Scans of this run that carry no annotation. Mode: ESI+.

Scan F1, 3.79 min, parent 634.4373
large (over 50%): 133.087; 634.443
medium (10 to 50%): 101.064; 117.054; 148.107; 235.161; 516.356; 540.057; 571.327; 617.379

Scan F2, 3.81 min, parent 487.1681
large (over 50%): 145.046; 163.053
medium (10 to 50%): 85.026; 87.040; 89.081; 233.065; 272.167; 291.987; 427.106; 433.092

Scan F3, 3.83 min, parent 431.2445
large (over 50%): 228.122
medium (10 to 50%): 115.055; 116.068; 226.103; 228.930; 240.109; 253.104; 303.156; 304.130; 371.265

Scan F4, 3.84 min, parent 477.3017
large (over 50%): 477.298
medium (10 to 50%): 234.868; 261.152; 299.095; 301.143; 328.167; 333.177; 335.978; 337.184; 415.255

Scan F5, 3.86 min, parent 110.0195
large (over 50%): 98.512
medium (10 to 50%): 87.000; 99.511; 99.529; 107.517; 110.019
small (up to 10%): 83.464; 99.011

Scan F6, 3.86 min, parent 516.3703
large (over 50%): 516.369
medium (10 to 50%): 103.074; 133.084; 147.113; 158.120; 205.141; 351.173; 496.114; 499.338; 500.352

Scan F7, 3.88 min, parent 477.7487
large (over 50%): 89.059; 193.047; 237.077; 469.239
medium (10 to 50%): 150.029; 179.119; 189.145; 305.161; 328.141; 454.193

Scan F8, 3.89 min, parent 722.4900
large (over 50%): 722.487
medium (10 to 50%): 364.201; 371.204; 464.246; 535.548; 536.140; 716.176; 717.243; 719.038; 719.791

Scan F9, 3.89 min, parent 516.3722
large (over 50%): 499.352; 516.375
medium (10 to 50%): 147.099; 148.102; 228.117; 353.245; 410.097; 458.240; 501.355; 514.355

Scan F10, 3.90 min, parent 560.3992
large (over 50%): 560.399
medium (10 to 50%): 133.085; 147.099; 205.146; 207.992; 219.201; 228.119; 511.259; 543.380; 557.179

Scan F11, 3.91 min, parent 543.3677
large (over 50%): 147.099; 424.169; 500.992
medium (10 to 50%): 103.074; 191.135; 267.093; 306.875; 443.022; 507.056; 541.272

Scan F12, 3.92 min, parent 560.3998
large (over 50%): 560.404
medium (10 to 50%): 103.074; 147.104; 267.028; 420.993; 473.241; 487.001; 543.382; 544.374; 545.365

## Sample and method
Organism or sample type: Homo sapiens
MS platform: maXis
Preparation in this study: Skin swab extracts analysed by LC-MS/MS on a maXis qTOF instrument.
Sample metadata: material: skin swab extract
Title: skin swabs
